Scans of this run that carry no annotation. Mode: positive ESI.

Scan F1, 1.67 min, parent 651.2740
287.0574/4
325.9737/4
327.0228/4
329.0142/5
337.1026/100
338.1075/20
338.2935/5
339.1096/16
350.1384/5
365.1255/7
367.1343/4
371.1685/5
428.1038/5
432.0954/5
463.0763/5
533.1384/5
533.2393/6
535.5605/4
535.6802/4
539.1464/5
541.0965/4
593.6922/5

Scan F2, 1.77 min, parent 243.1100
92.0278/7
97.0285/8
133.0320/8
140.0458/26
142.0521/7
155.0694/100
156.0722/9
165.0545/12
177.0183/7
179.0709/12
180.0736/7
181.0484/39
182.0524/14
191.0665/7
193.0498/16
195.0667/11
197.0803/8
199.9964/10
207.0623/16
225.0723/25
226.0848/8
234.0568/6

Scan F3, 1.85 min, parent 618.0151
158.0908/67
234.8422/78
242.1099/67
277.0564/75
286.1585/81
337.1071/100
339.0068/69
365.1386/75
393.6673/67
401.1030/75
465.1939/69
518.1722/72
579.2753/69
581.6753/75
597.4912/69
598.3761/86
607.0895/72
612.2592/75
612.4560/72
612.9482/78
615.6044/86
616.2656/69

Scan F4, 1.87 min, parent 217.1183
97.0599/6
99.0444/5
104.0634/7
115.0538/10
117.0017/7
117.0573/6
126.0617/6
132.0882/6
138.0964/5
143.0373/6
143.0727/14
144.0799/100
145.0825/19
146.0925/6
152.0987/6
156.0674/6
165.0930/6
171.0954/9
174.9872/7
181.0863/9
185.0734/6
204.0547/7

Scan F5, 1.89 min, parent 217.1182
95.0876/6
102.0470/4
103.0517/6
105.0316/6
115.0549/3
117.0028/4
117.0705/4
117.9996/4
123.8790/4
128.0452/6
135.1219/4
143.0708/13
144.0814/100
145.0840/16
149.0951/4
155.0687/4
166.0896/4
172.1347/3
173.0411/4
185.1221/3
189.0929/4
206.1734/4

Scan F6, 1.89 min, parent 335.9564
98.0575/84
105.0352/53
119.8514/58
129.0997/84
139.0421/64
149.0620/78
150.0618/84
158.9822/53
159.9664/67
186.1299/56
220.1139/64
235.0893/58
246.1831/56
253.1045/73
279.8171/58
281.0457/64
281.1403/56
317.0573/58
331.6825/56
331.9209/64
332.1740/58
334.1018/100

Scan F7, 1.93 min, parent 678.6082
114.0759/6
152.0497/6
215.1275/5
253.0974/5
278.0139/5
335.1557/5
337.0403/6
337.1044/77
338.1081/20
365.1358/100
366.1388/31
367.1427/10
427.1704/6
447.5358/6
562.7180/5
580.0367/5
589.2192/6
597.8950/5
598.2208/5
674.2593/6
675.2870/6
675.8039/6

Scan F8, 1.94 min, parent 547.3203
115.0876/16
129.0999/18
130.0504/16
156.0762/26
159.1135/11
183.1104/15
211.1049/16
216.1380/23
233.0838/20
233.1270/11
256.0383/11
267.1597/11
276.1329/12
303.1676/12
337.1049/100
338.1091/32
390.2036/18
391.1646/12
417.0844/13
458.2304/13
539.2480/16
545.2725/16

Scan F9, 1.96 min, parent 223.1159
93.0473/56
93.0627/61
97.9670/54
110.0704/56
113.9634/100
115.0570/61
116.0723/54
134.1007/61
141.9635/66
142.0759/56
145.1256/66
154.0421/56
158.9044/54
161.1278/61
171.0304/63
172.1112/54
174.9951/56
197.1274/61
205.0828/85
207.0628/59
207.1025/78
219.0009/68

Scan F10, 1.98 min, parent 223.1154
103.0537/52
109.0630/42
111.0760/48
130.9754/42
143.0730/46
147.1109/100
149.0223/42
151.0755/52
155.1150/46
161.0547/44
162.0656/46
167.1111/44
178.0994/44
179.0001/46
179.1118/50
182.9784/56
189.1012/48
193.0921/44
203.0676/56
207.0980/87
221.0471/48
221.0751/50

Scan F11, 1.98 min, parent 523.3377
101.1071/27
119.0690/26
123.0527/29
129.1031/100
155.0862/36
173.0490/28
207.0995/27
223.1450/26
225.0440/26
226.1558/76
227.1458/28
261.1317/28
267.1194/29
270.1403/34
325.1337/27
337.0970/53
365.1401/54
409.2250/44
418.0189/28
498.4935/34
499.5062/31
502.8937/28

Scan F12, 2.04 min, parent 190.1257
98.9574/4
105.0331/5
115.0527/4
117.0576/4
118.0852/10
131.0846/4
142.0640/5
144.1020/100
145.1040/24
155.0296/4
155.1026/4
166.9876/6
167.9821/4
168.1768/4
172.0960/8
172.1320/4

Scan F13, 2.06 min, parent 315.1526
105.0344/36
108.9551/7
136.9725/7
144.0354/6
146.0493/8
149.0594/100
150.0638/25
158.0959/6
165.0892/7
200.1108/7
203.0647/7
203.1355/7
217.1240/7
223.0529/6
228.0446/6
228.1207/8
235.1228/6
252.1589/7
252.9488/8
258.0753/7
264.0766/6
270.1174/6

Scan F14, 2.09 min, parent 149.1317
90.9022/19
105.0331/100
106.0331/23
106.0647/23
107.0355/25
110.0161/22
117.0684/20
117.0897/22
119.0321/25
119.0517/21
123.0814/34
124.9924/24
130.0238/23
130.0668/22
131.1074/20
131.9740/26
138.0287/22
140.0215/22
147.0434/20

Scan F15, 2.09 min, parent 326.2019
91.0577/13
93.0416/15
119.0625/16
119.9493/14
121.0275/15
136.0433/18
140.9996/15
143.0635/14
145.0299/15
168.0918/15
171.0980/39
197.0465/14
201.0439/13
233.2303/13
234.0479/13
235.0497/16
251.0960/13
253.0849/14
280.1665/100
282.1702/15
286.2899/16
289.1668/23

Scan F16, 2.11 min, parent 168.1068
94.0382/4
103.0383/8
112.0474/9
112.9891/4
117.0899/13
118.0342/4
121.0516/5
123.0416/8
128.0654/4
129.0222/7
131.1053/19
132.0585/5
132.1110/6
141.0653/8
147.0323/8
148.0764/8
149.1177/100
150.1212/9
151.0788/4
159.0523/4
159.0925/5
161.0547/4

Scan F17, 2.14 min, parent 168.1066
95.0508/8
105.0555/8
109.0652/9
112.0513/10
112.9742/9
112.9911/8
117.0887/12
123.0438/10
123.0791/9
129.0225/8
131.0846/9
131.1075/21
139.0701/10
139.1217/8
141.0913/9
143.1015/8
147.0363/8
148.0747/8
149.1161/100
150.1184/9
165.0432/8
166.0588/9

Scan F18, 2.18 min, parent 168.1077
80.0721/7
94.0995/7
112.0473/7
113.0990/7
114.9398/7
118.0925/7
121.0822/7
127.0407/8
131.1050/16
132.0608/7
140.1062/7
143.1004/9
149.0575/9
149.1166/100
150.1197/14
151.0437/8
152.0645/8
155.0367/14
159.0694/9
166.0717/8
166.0932/8
166.1435/12

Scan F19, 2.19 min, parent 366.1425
105.0332/16
110.0412/14
160.2055/15
171.0990/31
182.0470/15
182.0805/15
185.0808/67
185.1234/27
198.9715/18
273.0239/16
275.0976/17
285.0816/20
291.0533/15
293.1330/16
298.0967/16
337.1171/16
339.1573/15
356.8901/15
364.1120/16
364.1461/14
364.2903/15
366.1372/100

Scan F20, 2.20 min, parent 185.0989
92.8978/4
95.0457/4
95.0883/4
99.0800/4
100.9353/4
110.0373/4
123.0417/6
124.0450/4
125.0597/34
127.0818/4
138.0317/9
139.0385/5
139.9674/4
141.0889/7
141.9568/7
153.0552/100
154.0618/37
155.0653/12
165.0969/4
165.1243/4
170.0558/13
183.0583/4

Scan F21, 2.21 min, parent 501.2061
91.0558/80
124.9924/77
158.9696/77
175.1294/87
185.0927/77
194.0382/77
197.0019/77
199.0669/80
205.0700/87
263.1372/73
279.1124/73
291.0927/77
299.1153/80
304.1866/93
305.0721/97
312.0007/80
337.1081/73
424.4544/73
433.7255/97
498.6534/97
498.7644/80
499.6514/100

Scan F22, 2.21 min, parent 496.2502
105.0699/6
110.0361/8
125.0591/11
140.0446/7
140.9854/6
153.0527/34
154.0588/15
163.0613/12
185.0814/100
186.0830/21
209.0746/12
263.1405/8
281.1070/10
311.1065/10
312.1201/7
316.1092/7
317.1158/12
317.1423/9
337.1087/7
347.1266/21
381.1097/7
449.2328/7

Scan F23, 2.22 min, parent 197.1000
95.0475/12
97.0677/17
99.0444/8
108.0194/14
113.0270/9
119.0848/8
125.0596/36
135.0848/9
136.0154/10
137.0586/14
151.0394/100
153.0516/8
154.1208/8
165.0589/8
168.9771/8
179.0706/42
181.0854/14
181.1276/10
182.1420/9
186.0701/8
189.1120/10
194.1267/8

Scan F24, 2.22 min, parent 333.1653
94.0424/9
105.0333/7
118.0644/6
122.0346/11
123.0431/12
137.0595/83
138.0611/7
144.0801/6
146.0594/8
149.0595/47
150.0622/7
165.0722/7
167.0699/100
168.0704/14
188.0702/23
197.0596/6
205.0965/25
211.0755/6
271.0974/10
283.0965/9
303.1188/9
317.1112/8

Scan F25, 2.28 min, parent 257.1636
103.0539/9
107.0478/8
120.0780/10
130.0780/8
133.0625/29
135.1172/8
137.0589/100
138.0623/10
163.0778/20
165.0891/56
169.1244/9
175.0845/8
195.0975/10
203.1326/8
209.1273/10
212.0704/8
214.1051/9
221.1174/14
223.0498/8
226.1040/11
235.0556/9
239.1297/13

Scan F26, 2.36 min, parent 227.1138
99.0431/13
109.0648/11
119.0820/8
123.0262/10
123.0460/12
140.0467/25
149.0605/25
149.0951/10
151.0370/14
151.1120/12
153.0926/22
155.0705/100
165.0557/9
169.1215/28
178.0808/8
181.0497/92
182.0541/27
182.9830/8
207.0965/8
207.1380/12
209.0806/31
210.0800/18

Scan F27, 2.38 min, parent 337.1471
93.0473/92
110.0724/88
115.1273/100
191.1133/96
197.0520/79
200.0077/88
211.0236/83
230.1130/96
246.0894/96
250.1610/96
251.9757/79
253.9807/83
271.0069/100
281.0856/92
286.1317/92
290.0600/88
290.1074/88
295.0286/96
301.2563/79
311.0494/83
322.1795/88
335.2976/83

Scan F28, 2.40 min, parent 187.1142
95.0846/12
105.9336/7
107.0540/7
109.0666/13
111.0773/7
123.0195/7
123.0394/7
123.0807/100
124.0830/10
125.0961/7
133.0175/7
133.0647/9
135.0815/12
139.0748/12
141.0909/15
143.9948/7
147.0361/7
151.0751/22
167.0672/8
167.1058/7
169.0850/14
170.0513/8

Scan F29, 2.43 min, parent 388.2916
110.0745/3
115.0527/3
131.0755/3
133.0853/20
146.1045/3
150.1068/3
153.0270/3
177.1129/21
206.0791/4
207.1372/11
209.1489/4
212.0763/4
221.1359/5
222.1392/5
236.0719/4
265.1601/4
283.1758/6
284.1821/3
312.1024/3
327.2021/8
371.2274/100
372.2292/16

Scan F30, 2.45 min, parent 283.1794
102.0550/29
105.0698/32
118.0860/27
122.0775/27
123.1189/23
129.0573/24
140.9972/30
171.9860/26
201.0016/31
205.1206/25
217.0215/29
237.0322/25
243.0391/24
247.0999/27
249.0396/24
260.0435/27
261.1605/29
265.1048/35
265.1412/49
266.1507/40
281.0952/34
281.1319/100

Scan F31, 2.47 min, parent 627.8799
110.0717/62
183.1148/42
187.1047/48
233.0845/24
253.0917/43
265.1432/31
283.1503/100
284.1563/30
333.6770/38
334.1680/30
352.1589/35
365.1379/47
365.1930/39
367.1457/31
382.2361/26
383.2163/33
411.7104/35
447.2350/26
480.2213/42
498.6576/25
605.4888/28
624.5216/25

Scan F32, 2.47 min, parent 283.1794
98.9744/21
115.0506/15
117.0684/17
119.0869/26
124.1269/16
130.0622/15
135.0769/16
140.0567/16
149.1315/16
163.1482/21
173.1287/15
188.0526/16
196.0931/16
206.0676/32
212.0965/15
227.0756/26
229.1181/15
242.1039/18
251.0865/100
265.1440/37
266.1451/24
281.1337/30

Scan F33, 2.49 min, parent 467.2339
119.0451/65
121.0405/63
123.0438/57
130.0871/68
136.0757/63
179.0744/57
181.0461/55
184.0711/65
199.1172/55
205.1126/57
214.0236/75
225.0707/57
228.0395/57
228.0798/65
262.0576/57
270.1434/57
283.1642/100
292.0919/75
294.1821/60
320.0914/60
331.1128/57
377.1141/68

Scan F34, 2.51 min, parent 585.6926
106.0486/35
120.0799/46
126.0533/37
175.0687/37
186.1201/40
199.0679/56
201.1189/30
252.1313/30
253.0940/33
257.1688/36
273.1222/31
298.1395/38
337.0983/100
343.2022/32
414.2586/34
424.1960/29
458.2276/57
468.5517/32
472.7229/34
488.9062/31
531.2787/32
541.2719/33

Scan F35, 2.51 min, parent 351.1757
107.0457/77
107.0848/77
110.0578/70
120.0845/80
121.0838/77
127.9821/83
128.0630/67
161.0924/70
163.0694/73
179.0664/83
181.0809/83
193.0602/83
196.1013/67
207.1079/70
235.1013/70
237.0474/70
237.2188/67
309.1446/77
314.1324/83
325.0946/100
334.1550/83
349.2458/77

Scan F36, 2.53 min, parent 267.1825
111.0738/42
131.0845/40
133.0996/43
138.0193/42
143.0852/40
155.1124/58
159.1174/42
167.1008/45
185.0327/43
191.1324/49
203.0107/45
207.1002/75
209.0438/64
209.1114/62
223.1389/43
227.0580/55
233.1420/43
244.0692/49
250.0746/62
250.1043/45
265.1016/72
265.1447/100

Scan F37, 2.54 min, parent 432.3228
120.0277/3
121.0646/3
131.0709/3
133.0853/27
177.0527/3
177.1114/22
221.1366/15
222.1392/5
239.1471/3
265.1592/6
266.1744/3
274.0728/3
283.1769/8
293.0783/3
309.1940/4
323.3368/3
371.2301/14
372.2248/5
415.2533/100
416.2582/33
417.2642/5
430.2021/4

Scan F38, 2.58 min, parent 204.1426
89.9831/5
105.0311/5
121.1044/5
124.0781/4
127.1086/4
132.1008/17
133.1139/4
134.9808/4
143.1065/14
144.1070/4
157.9208/5
158.0933/5
158.1165/100
159.1208/16
161.0571/4
165.0891/4
173.0706/4
177.0950/6
183.9578/4
186.1111/3
202.1785/8

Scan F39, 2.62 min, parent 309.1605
107.0869/47
108.0541/43
117.0253/43
123.1210/43
125.0991/51
125.9992/45
129.0641/51
155.0778/43
167.0339/43
181.0676/47
188.0717/51
213.1287/43
234.0865/65
247.0636/53
251.1288/43
263.0745/43
277.1161/45
279.0924/49
291.2126/43
292.1566/51
293.1396/43
307.1501/100

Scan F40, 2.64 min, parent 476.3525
120.0778/5
133.0862/43
134.0916/5
177.1128/31
211.0728/6
221.1381/11
233.0787/5
239.1461/5
251.1260/5
265.1641/8
298.0932/5
309.1925/7
330.6790/5
356.1227/5
369.2136/5
371.2269/6
391.1156/6
415.2522/18
441.2716/7
459.2800/100
460.2872/20
461.2816/11

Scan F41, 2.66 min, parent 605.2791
130.0894/27
132.1064/29
199.0639/30
249.1103/66
251.1051/28
261.1122/38
265.1415/55
267.1208/53
267.1521/34
268.1324/31
289.1442/29
300.1013/31
309.0818/30
319.0713/26
327.1558/26
365.1342/100
366.1304/44
521.1752/62
602.2130/41
602.7146/34
603.2155/43
603.7200/46

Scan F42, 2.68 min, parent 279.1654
103.0524/17
115.0525/42
129.0659/20
132.0584/31
141.0703/21
143.0840/20
152.0584/20
155.0444/20
173.0959/17
183.0770/19
194.0685/16
197.0604/16
199.0800/20
200.0723/17
205.0940/18
211.0751/100
212.0783/23
221.0735/18
225.0883/76
237.0906/62
238.0956/33
251.1043/20

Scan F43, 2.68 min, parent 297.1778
105.0309/12
107.0478/21
115.0517/12
128.0631/11
131.0508/39
132.0588/12
153.0706/15
161.0938/14
209.0972/10
211.0751/50
212.0788/9
223.0700/10
225.0903/18
237.0924/34
241.0868/21
242.0876/10
253.1225/11
257.2466/13
258.0808/13
267.0891/11
279.1374/100
280.1387/21

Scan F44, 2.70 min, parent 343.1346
99.0405/9
105.0312/39
128.0676/11
129.0663/8
136.0827/8
163.0749/100
163.1126/11
164.0759/27
181.0493/27
185.1660/13
188.0389/9
195.0781/9
197.1261/10
213.1553/12
217.1152/8
237.0689/8
247.1355/9
251.1495/8
309.1098/9
323.2224/10
341.1072/9
341.1991/20

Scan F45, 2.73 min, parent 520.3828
123.0845/4
133.0858/17
175.0957/5
177.1107/15
178.1142/4
219.1022/12
221.1376/4
237.1087/5
265.1600/10
267.1559/4
321.1917/4
337.0999/5
345.2038/5
353.2144/5
365.1391/4
371.2240/4
415.2600/6
459.2772/11
503.3055/100
504.3099/31
505.3091/7
511.0595/4

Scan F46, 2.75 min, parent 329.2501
105.0313/18
141.0656/10
149.0593/100
151.0884/8
155.1065/29
158.0922/18
175.1179/36
189.0909/8
205.0585/8
211.0756/16
212.0791/7
226.1040/11
250.0950/7
269.1881/10
270.1712/8
294.1872/11
311.1314/8
311.1765/9
311.2080/14
312.1921/28
313.1930/9
327.2127/21

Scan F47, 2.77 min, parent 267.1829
111.0424/9
115.0505/9
117.0661/9
121.0208/9
133.0771/8
143.0705/9
149.0950/10
153.0884/10
159.0783/11
163.0719/9
166.0818/11
189.0955/11
192.1343/11
207.1427/9
232.1352/9
233.1238/9
247.1447/10
249.1112/17
258.0943/10
264.1442/9
265.1014/16
265.1393/100

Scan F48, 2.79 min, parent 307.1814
110.9775/70
125.0924/55
134.0399/55
142.0971/83
149.0076/60
158.8993/55
161.1353/63
167.0704/55
181.0495/98
183.1389/65
191.1050/60
200.1792/63
209.0927/73
229.0706/55
249.1368/60
265.0564/63
268.0494/55
277.0611/93
289.1361/88
289.1768/100
294.0832/57
305.1270/93

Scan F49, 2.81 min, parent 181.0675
91.9458/23
95.0092/30
97.0618/21
108.0203/30
109.0983/17
110.0365/31
118.0449/17
123.0097/52
124.0043/18
137.0609/24
137.0935/21
137.1098/20
138.0320/61
144.9915/19
149.9119/17
153.0544/100
155.0778/17
155.1100/21
157.0525/21
166.0613/18
171.0659/36
172.0694/18

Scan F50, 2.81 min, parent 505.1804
124.9857/27
137.0190/27
151.0384/44
181.0464/49
182.0508/49
247.0959/38
251.0770/28
254.0732/28
268.1374/28
273.0189/37
279.0836/27
295.0729/29
312.1304/30
323.6730/28
343.1101/27
354.1081/31
366.0873/28
383.1423/31
398.1419/31
432.1077/43
502.1241/100
502.5323/33

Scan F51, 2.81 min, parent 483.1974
115.0562/5
138.0301/4
140.0483/4
151.0417/8
152.0423/7
153.0557/13
171.0613/4
181.0495/100
182.0526/17
199.0576/22
203.0679/4
207.0637/8
231.0633/22
232.0708/4
241.0694/7
249.0740/4
265.1438/7
313.0934/4
325.0947/9
343.1005/14
367.4162/4
420.0999/4

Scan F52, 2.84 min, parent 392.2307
98.9772/4
107.0849/4
136.0618/4
151.0749/9
160.0604/15
172.0633/8
173.0680/5
186.0813/4
189.0631/10
204.9845/4
219.0986/4
234.9948/4
260.1504/100
260.1910/5
261.0352/4
261.1542/18
285.1107/5
294.0902/4
314.1501/4
340.1355/5
361.1543/9
373.1592/5

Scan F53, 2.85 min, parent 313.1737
105.0335/23
106.0337/7
109.0651/7
122.0709/8
137.0586/7
147.1109/7
148.0529/8
149.0589/100
150.0645/11
151.0400/9
153.0639/7
166.0716/8
179.0772/8
197.1051/7
199.0961/7
237.0878/15
255.1387/8
269.1379/8
272.0784/8
277.1195/9
279.1322/11
311.1876/11

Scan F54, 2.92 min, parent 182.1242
100.9919/2
101.0973/2
107.0704/11
111.0092/3
113.0283/3
121.1010/1
129.0217/3
131.0376/2
145.0182/2
149.0466/1
153.0639/1
154.0746/5
157.0542/1
163.0268/2
163.1330/100
164.1359/8
165.1361/2

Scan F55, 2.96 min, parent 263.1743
125.0959/27
126.0996/10
128.0563/10
135.1149/10
153.0922/20
154.0948/16
170.9809/9
171.1014/56
182.1070/49
184.1062/12
185.0544/11
189.1108/42
209.1520/15
217.0562/16
227.1284/100
227.1641/14
228.1295/20
228.1758/10
235.0601/17
245.1397/81
246.1420/16
261.1113/13

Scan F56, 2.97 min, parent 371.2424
105.0726/12
107.0814/7
109.0661/6
115.0545/7
122.0721/7
133.1008/100
134.1068/7
135.0807/6
137.0958/22
138.1001/9
149.1304/20
163.1471/6
173.1329/8
191.1424/82
192.1431/18
209.1533/37
210.1565/6
211.0667/7
225.1123/7
252.1554/5
369.1845/6
369.2233/20

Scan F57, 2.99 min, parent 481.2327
122.0361/9
137.0589/100
138.0629/12
179.0677/11
194.0708/10
195.0792/8
211.0590/8
222.0655/8
223.0731/8
239.0686/11
285.1125/31
286.1151/8
297.1120/37
309.1130/8
315.1219/11
321.1206/11
327.1172/13
328.1176/8
401.1318/8
421.1654/27
422.1696/11
433.1666/29

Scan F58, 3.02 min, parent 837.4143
145.0650/25
159.0806/17
167.0682/44
173.0597/25
190.0628/39
205.0855/56
217.0866/47
219.0994/16
235.0956/46
247.0954/18
265.1064/94
266.1061/24
315.0865/58
316.0847/15
330.1073/46
331.1098/24
343.1158/16
369.1335/37
383.1496/41
401.1583/100
402.1651/40
419.1682/18

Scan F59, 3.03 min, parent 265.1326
102.0496/17
115.0556/19
127.0533/13
128.0648/39
129.0663/14
145.0654/15
147.0428/12
155.0566/20
156.0570/13
173.0595/92
174.0653/12
190.0623/56
191.0646/12
203.0690/36
205.0862/100
206.0868/24
209.1159/45
217.0865/56
231.1363/20
235.0987/13
245.0691/13
249.1481/13

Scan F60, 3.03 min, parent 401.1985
156.0507/15
167.0733/15
173.0698/13
185.1121/16
202.0804/12
205.0836/18
207.0649/18
211.0943/100
212.1022/16
235.0784/19
239.0813/13
261.0533/12
263.1144/13
272.0639/12
272.1454/13
291.1081/13
293.0850/17
311.1265/15
331.1167/13
351.1173/18
383.1532/38
399.1924/17

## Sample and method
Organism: Homo sapiens
Acquired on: maXis
Preparation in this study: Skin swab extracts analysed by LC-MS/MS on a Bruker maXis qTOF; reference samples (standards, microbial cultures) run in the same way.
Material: skin swab
Dataset: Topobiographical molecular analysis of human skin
